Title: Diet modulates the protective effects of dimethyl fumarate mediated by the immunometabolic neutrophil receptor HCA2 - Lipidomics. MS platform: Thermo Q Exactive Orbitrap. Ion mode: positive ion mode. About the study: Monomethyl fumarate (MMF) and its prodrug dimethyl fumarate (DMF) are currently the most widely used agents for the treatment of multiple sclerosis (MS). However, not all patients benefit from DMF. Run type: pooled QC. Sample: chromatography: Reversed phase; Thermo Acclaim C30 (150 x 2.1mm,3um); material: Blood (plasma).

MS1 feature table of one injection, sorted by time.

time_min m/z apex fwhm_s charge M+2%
18.06 933.695 2.6e5 21 1 -
18.06 978.791 2.5e5 15 1 -
18.09 788.677 8.2e6 12 1 17
18.09 793.632 7.6e6 12 1 16
18.09 891.705 2.0e6 15 1 -
18.09 657.580 1.4e6 12 1 12
18.09 886.751 1.2e6 14 1 -
18.09 843.734 8.5e5 19 1 16
18.09 699.596 8.3e5 12 1 12
18.09 809.608 7.7e5 10 - -
18.09 721.579 6.4e5 11 1 -
18.09 837.655 5.7e5 11 - -
18.09 771.651 3.6e5 10 1 -
18.09 652.624 3.3e5 10 1 -
18.09 617.587 2.7e5 7 1 -
18.09 545.457 2.6e5 26 1 -
18.12 711.569 2.0e6 18 1 14
18.12 846.695 1.5e6 20 1 15
18.12 1128.858 2.8e5 18 1 -
18.14 703.586 4.6e6 10 1 12
18.14 698.630 3.4e6 10 1 11
18.14 872.711 2.5e6 21 1 18
18.14 481.425 8.5e5 10 1 -
18.14 719.560 3.7e5 10 1 -
18.14 863.673 2.5e5 31 1 -
18.18 817.633 4.6e6 10 1 -
18.18 812.678 4.4e6 10 1 -
18.18 729.601 1.9e6 12 1 13
18.18 724.646 1.5e6 12 1 15
18.18 833.608 5.9e5 10 1 30
18.18 507.441 3.8e5 12 1 -
18.21 1069.351 2.6e6 9 1 60
18.21 1068.351 2.4e6 9 - -
18.25 940.742 3.9e6 13 1 23
18.25 945.695 3.2e6 13 1 24
18.25 1202.336 3.2e6 11 1 -
18.25 920.740 1.4e6 22 - -
18.25 894.726 9.4e5 17 - -
18.25 838.693 7.2e5 15 1 27
18.25 843.648 6.3e5 15 1 -
18.25 1014.789 5.5e5 13 1 -
18.25 961.669 5.3e5 13 1 26
18.25 1036.770 3.3e5 13 1 -
18.25 858.721 3.1e5 31 1 -
18.25 956.805 2.8e5 8 - -
18.29 990.753 1.6e6 13 1 28
18.29 995.711 1.5e6 13 1 25
18.29 819.643 8.9e5 12 - -
18.29 1040.768 7.4e5 9 1 -
18.29 1045.726 7.3e5 9 1 25
18.29 914.725 6.5e5 15 1 -
18.29 919.680 5.9e5 13 1 -
18.29 1814.497 3.6e5 9 1 81
18.29 1011.684 2.4e5 11 1 -
18.32 674.642 4.5e6 11 1 11
18.32 652.660 4.1e6 11 1 11
18.32 939.704 1.4e6 12 - -
18.32 934.750 1.2e6 14 1 28
18.32 634.649 7.7e5 11 1 -
18.32 622.650 5.5e5 11 1 -
18.32 644.632 2.6e5 9 - -
18.37 846.731 6.8e5 9 1 -
18.37 1469.264 5.2e5 7 1 -
18.37 891.783 4.8e5 40 - -
18.37 806.739 3.5e5 9 1 -
18.37 862.750 3.3e5 18 - -
18.37 868.710 2.7e5 18 - -
18.37 633.522 2.5e5 11 - -
18.37 1104.856 2.5e5 18 1 -
18.41 864.708 4.4e6 13 1 -
18.41 833.584 3.4e6 11 1 20
18.41 869.663 2.9e6 13 1 -
18.41 1612.232 2.5e6 9 1 73
18.41 840.684 2.1e6 9 1 25
18.41 854.677 1.9e6 11 1 -
18.41 853.681 1.0e6 11 - -
18.41 713.550 7.8e5 9 1 -
18.41 777.618 7.1e5 11 1 -
18.41 645.488 4.9e5 11 1 -
18.41 671.504 4.8e5 9 1 -
18.41 659.503 4.1e5 9 - -
18.41 603.441 4.1e5 9 - -
18.41 750.661 3.7e5 18 1 -
18.41 763.604 3.6e5 9 1 -
18.41 696.686 3.4e5 11 1 -
18.41 755.616 3.3e5 18 1 -
18.41 535.378 3.3e5 11 - -
18.41 885.637 3.3e5 18 1 -
18.41 699.534 2.8e5 9 - -
18.41 577.425 2.8e5 9 - -
18.41 739.566 2.7e5 9 - -
18.44 869.721 9.3e5 45 - -
18.44 941.804 6.1e5 15 1 -
18.44 856.748 5.3e5 16 - -
18.44 718.668 2.7e5 16 1 -
18.47 967.818 1.3e6 20 1 -
18.47 990.790 9.6e5 11 - -
18.47 1012.770 5.8e5 11 1 -
18.47 1034.753 3.8e5 11 1 -
18.47 1016.808 3.5e5 11 1 41
18.47 992.802 2.9e5 11 1 -
18.47 898.721 2.8e5 11 1 -
18.47 1481.264 2.8e5 9 1 57
18.47 1007.817 2.5e5 9 1 -
18.51 793.631 5.6e6 11 1 -
18.51 686.642 2.7e6 11 1 11
18.51 646.650 1.5e6 13 1 12
18.51 687.568 1.1e6 13 1 -
18.51 664.660 7.6e5 13 1 -
18.51 908.734 6.0e5 18 1 -
18.51 809.607 4.7e5 8 - -
18.51 913.690 4.3e5 11 1 -
18.55 788.675 6.0e6 14 1 -
18.55 921.694 4.7e6 9 1 -
18.55 895.678 4.5e6 9 1 -
18.55 1021.725 2.4e6 7 1 -
18.55 988.687 1.4e6 7 - -
18.55 820.650 8.0e5 7 - -
18.55 937.668 6.0e5 7 1 -
18.58 890.722 8.9e6 14 1 -
18.58 1016.766 5.2e6 11 1 29
18.58 933.905 1.5e6 12 - -
18.58 859.696 9.5e5 14 1 -
18.58 881.759 8.6e5 29 - -
18.62 910.749 1.8e6 16 1 -
18.62 854.742 1.7e6 11 1 -
18.62 768.699 1.1e6 9 - -
18.62 883.769 4.4e5 22 - -
18.62 943.811 4.3e5 11 - -
18.62 845.719 4.2e5 19 - -
18.67 1459.284 1.2e7 12 1 55
18.67 733.573 9.6e6 14 1 17
18.67 759.588 7.3e6 12 1 18
18.67 785.586 4.2e6 9 1 -
18.67 1428.182 3.3e6 12 1 58
18.67 1454.197 2.9e6 12 1 64
18.67 811.600 2.7e6 14 1 -
18.67 888.764 2.7e6 19 1 -
18.67 721.633 2.2e6 12 - -
18.67 1143.365 1.8e6 10 1 52
18.67 1480.203 1.8e6 10 1 -
18.67 722.637 1.7e6 12 - -
18.67 739.731 1.6e6 9 - -
18.67 779.687 1.5e6 12 - -
18.67 780.679 1.5e6 15 1 34
18.67 1142.366 1.5e6 10 - -
18.67 921.562 1.2e6 12 1 -
18.67 892.792 1.2e6 14 1 -
18.67 989.549 1.1e6 14 - -
18.67 1506.212 1.1e6 7 - -
18.67 775.557 1.0e6 12 - -
18.67 1616.300 8.7e5 14 1 -
18.67 1015.564 5.1e5 12 - -
18.67 938.550 5.1e5 12 - -
18.67 353.048 4.9e5 9 - -
18.67 1130.870 4.6e5 27 - -
18.67 353.299 4.2e5 9 - -
18.69 916.738 1.1e7 19 1 -
18.69 493.424 1.1e7 12 1 -
18.69 549.486 7.9e6 10 1 -
18.69 1276.350 3.9e6 7 1 100
18.69 914.779 3.8e6 16 1 -
18.69 845.661 3.3e6 18 1 -
18.69 753.669 2.6e6 14 1 37
18.69 897.751 2.3e6 15 1 -
18.69 918.809 1.3e6 19 1 -
18.69 1566.283 9.9e5 18 1 -
18.69 717.533 9.2e5 16 - -
18.69 947.577 8.9e5 12 - -
18.69 828.592 8.0e5 12 - -
18.69 960.761 7.2e5 16 1 -
18.69 991.754 6.2e5 11 - -
18.69 664.456 4.7e5 32 - -
18.69 783.570 4.5e5 19 - -
18.69 1003.564 3.9e5 12 - -
18.74 524.475 3.3e6 10 - -
18.74 1592.298 1.7e6 12 1 -
18.74 802.574 1.2e6 15 - -
18.74 871.734 1.2e6 12 1 -
18.74 1540.268 1.1e6 15 1 -
18.74 411.346 9.9e5 11 - -
18.74 1354.202 8.7e5 18 1 -
18.74 853.575 8.1e5 12 - -
18.74 466.395 4.5e5 12 - -
18.74 617.510 3.7e5 16 - -
18.74 685.612 3.7e5 22 - -
18.74 615.496 3.0e5 22 - -
18.78 1490.255 1.0e7 11 1 49
18.78 1485.300 1.7e6 11 1 -
18.78 884.733 1.7e6 14 1 -
18.78 577.518 1.4e6 15 1 -
18.78 597.486 1.2e6 14 - -
18.78 1618.310 8.9e5 20 - -
18.78 923.764 7.6e5 37 1 -
18.78 747.650 7.3e5 11 - -
18.78 863.672 6.6e5 11 - -
18.78 889.688 6.1e5 11 - -
18.78 595.470 4.7e5 15 - -
18.83 1516.271 5.7e6 11 1 -
18.83 814.690 3.9e6 16 1 -
18.83 1694.346 2.7e6 8 1 59
18.83 636.664 1.9e6 8 1 -
18.83 819.645 1.9e6 13 1 -
18.83 1642.317 1.5e6 14 - -
18.83 1644.328 1.4e6 11 1 -
18.83 1668.331 1.2e6 11 - -
18.83 787.602 1.2e6 27 - -
18.83 647.502 1.1e6 11 - -
18.83 1670.345 9.6e5 18 - -
18.83 806.694 8.6e5 8 - -
18.83 551.502 7.7e5 11 - -
18.83 1380.223 7.6e5 15 1 -
18.83 805.702 7.1e5 11 - -
18.83 934.757 4.2e5 32 - -
18.83 862.747 3.9e5 11 1 -
18.83 954.753 3.8e5 13 - -
18.83 604.537 3.2e5 16 - -
18.83 645.487 2.8e5 11 - -
18.83 569.455 2.5e5 11 - -
18.87 963.682 3.2e6 13 1 28
18.87 1013.697 3.1e6 11 1 49
18.87 601.518 2.1e6 20 1 -
18.87 575.502 2.0e6 20 1 -
18.87 1542.286 1.9e6 13 1 48
18.87 633.578 1.8e6 11 1 -
18.87 491.408 1.6e6 11 1 -
18.87 1745.367 1.4e6 11 1 -
18.87 659.593 1.4e6 13 1 -
18.87 1020.797 1.2e6 11 1 -
18.87 811.623 1.1e6 8 - -
18.87 1720.364 1.0e6 11 - -
18.87 984.775 8.9e5 13 - -
18.87 1156.886 5.2e5 21 1 -
18.87 654.637 4.9e5 16 - -
18.87 619.600 4.3e5 16 - -
18.87 905.742 4.2e5 29 - -
18.87 909.693 3.9e5 21 - -
18.87 832.710 3.9e5 45 - -
18.87 834.717 3.4e5 16 - -
18.92 986.779 2.7e5 16 - -
18.92 686.556 2.6e5 19 - -
18.96 519.440 1.3e7 21 1 -
18.96 599.503 8.4e6 13 1 -
18.96 1620.335 7.1e6 11 1 65
18.96 837.635 6.5e6 10 1 20
18.96 799.681 5.8e6 10 1 18
18.96 1568.304 2.4e6 11 1 57
18.96 858.728 2.4e6 21 1 -
18.96 845.741 1.8e6 10 1 -
18.96 1697.368 1.4e6 13 1 -
18.96 1594.317 1.2e6 13 1 -
18.96 857.732 1.1e6 10 - -
18.96 889.650 1.1e6 10 1 -
18.96 891.782 9.6e5 45 - -
18.96 1671.351 7.5e5 21 - -
18.96 1796.394 7.2e5 11 1 -
18.96 700.657 5.7e5 10 - -
18.96 660.665 5.1e5 11 - -
18.96 1025.624 4.0e5 10 - -
19.01 711.568 1.2e6 10 - -
19.01 941.720 8.9e5 10 - -
19.01 1106.872 3.5e5 18 1 -
19.01 865.768 3.3e5 29 - -
19.01 870.723 2.9e5 18 - -
19.05 936.764 1.4e6 18 - -
19.05 859.678 3.5e5 16 - -
19.09 866.722 1.0e7 29 1 -
19.09 871.677 5.2e6 26 1 -
19.09 1350.371 3.0e6 10 1 -
19.09 1216.386 1.2e6 10 1 106
19.09 1722.378 1.1e6 16 - -
19.09 481.424 7.6e5 18 - -
19.09 535.471 6.0e5 13 - -
19.09 887.651 4.8e5 21 1 -
19.09 855.727 4.6e5 24 - -
19.09 865.689 4.1e5 16 - -
19.09 1530.287 3.4e5 10 1 -
19.09 675.589 2.6e5 13 - -
19.13 840.707 1.1e7 10 1 -
19.13 989.697 7.6e6 13 1 43
19.13 726.660 6.4e6 13 1 13
19.13 845.662 4.9e6 10 1 -
19.13 731.615 4.9e6 13 1 14
19.13 752.675 4.3e6 13 1 20
19.13 1874.443 3.8e6 13 1 -
19.13 757.631 2.5e6 13 1 12
19.13 1924.456 2.2e6 8 1 103
19.13 509.456 1.7e6 10 1 -
19.13 930.753 1.4e6 16 1 -
19.13 1772.395 1.2e6 13 1 -
19.13 621.487 1.1e6 19 1 -
19.13 730.613 1.1e6 17 - -
19.13 998.805 1.0e6 13 - -
19.13 1132.886 9.7e5 19 1 32
19.13 904.738 7.0e5 29 - -
19.13 935.709 6.9e5 16 1 27
19.13 1684.359 5.9e5 8 1 -
19.13 1633.337 5.8e5 10 1 -
19.13 854.722 5.3e5 37 - -
19.13 507.440 5.1e5 10 - -
19.13 861.636 5.0e5 10 - -
19.13 689.584 4.2e5 16 1 -
19.13 953.748 4.0e5 14 - -
19.13 1158.901 3.8e5 18 1 -
19.13 1043.824 3.7e5 10 - -
19.13 1822.409 3.5e5 13 1 -
19.13 1658.348 3.1e5 13 1 -
19.13 828.707 2.7e5 26 - -
19.13 980.768 2.6e5 24 - -
19.18 1018.780 2.8e6 11 1 -
19.18 1010.790 2.5e6 13 1 23
19.18 901.727 1.9e6 13 1 25
19.18 922.762 1.5e6 13 - -
19.18 1009.795 1.3e6 13 - -
19.18 735.568 1.3e6 17 1 -
19.18 1023.740 1.2e6 11 1 -
19.18 917.797 1.0e6 70 - -
19.18 968.690 9.5e5 11 1 -
19.18 1041.712 8.3e5 13 1 -
19.18 1044.794 6.9e5 11 1 -
19.18 1870.490 5.7e5 11 - -
19.18 919.661 5.4e5 14 - -
19.18 1848.425 5.3e5 16 1 -
19.18 1127.670 4.4e5 14 1 -
19.18 1820.475 3.5e5 14 - -
19.18 989.797 3.0e5 21 - -
19.18 1049.754 3.0e5 11 1 -
19.18 838.748 2.9e5 13 - -
19.22 847.677 7.2e6 24 1 -
19.22 1824.425 2.2e6 14 1 -
19.22 960.776 1.8e6 19 1 37
19.22 1798.409 1.2e6 14 1 -
19.22 863.651 5.1e5 19 1 -
19.22 572.474 5.0e5 24 - -
19.22 923.613 3.6e5 14 - -
19.22 546.459 2.4e5 21 - -
19.27 897.693 1.1e7 40 1 -
19.27 939.682 4.5e6 19 1 32
19.27 778.690 2.4e6 22 1 -
19.27 1774.405 1.6e6 24 1 -
19.27 886.748 1.5e6 27 1 -
19.27 889.668 1.4e6 11 1 -
19.27 804.707 1.3e6 19 1 -
19.27 783.646 1.2e6 17 1 -
19.27 913.668 1.1e6 11 1 -
19.27 891.707 8.3e5 14 - -
19.27 809.661 6.6e5 11 - -
19.27 687.567 4.5e5 11 - -
19.27 856.722 3.0e5 21 - -
19.32 1776.423 4.9e6 14 1 65
19.32 1800.427 3.6e6 14 1 -
19.32 912.764 2.4e6 16 1 -
19.32 885.693 6.3e5 16 - -
19.36 597.487 9.4e6 14 1 -
19.36 1025.754 2.3e6 14 - -
19.36 1850.442 2.2e6 11 1 81
19.36 890.780 1.8e6 45 - -
19.36 894.662 1.5e6 21 - -
19.36 937.776 1.1e6 22 - -
19.36 961.936 9.2e5 11 - -
19.36 1901.462 5.4e5 16 1 -
19.36 996.850 3.3e5 11 - -
19.41 1826.442 1.2e7 11 1 89
19.41 1020.798 1.1e7 14 1 31
19.41 986.790 8.3e6 11 1 18
19.41 1871.501 8.2e6 11 1 95
19.41 928.746 7.4e6 13 1 -
19.41 647.502 5.5e6 11 1 -
19.41 878.731 4.8e6 16 1 46
19.41 985.794 4.6e6 11 - -
19.41 1821.487 4.4e6 11 1 104
19.41 1017.712 4.0e6 13 1 -
19.41 1425.388 3.8e6 11 1 -
19.41 1153.684 2.4e6 11 1 -
19.41 898.765 2.4e6 24 - -
19.41 882.777 2.2e6 11 1 -
19.41 956.766 1.9e6 11 1 -
19.41 830.721 1.8e6 24 1 -
19.41 887.729 1.6e6 11 - -
19.41 969.830 9.6e5 14 - -
19.41 1770.455 8.6e5 11 - -
19.41 1795.470 8.3e5 16 1 -
19.41 864.763 7.1e5 22 - -
19.41 1014.806 5.2e5 14 - -
19.41 1769.450 4.8e5 19 - -
19.41 925.785 3.5e5 14 - -
19.41 835.678 3.4e5 11 - -
19.45 999.739 1.0e7 16 1 -
19.45 1748.393 1.5e6 27 1 -
19.45 1015.715 8.8e5 16 1 -
19.45 256.299 4.8e5 32 - -
19.49 1698.379 1.2e7 11 1 -
19.49 1672.363 9.0e6 11 1 -
19.49 1694.428 4.2e6 8 - -
19.49 749.664 3.7e6 11 1 -
19.49 1722.376 1.4e6 16 1 -
19.49 938.779 1.3e6 30 - -
19.49 860.732 1.3e6 11 - -
19.49 809.716 1.1e6 11 - -
19.49 595.471 9.0e5 8 - -
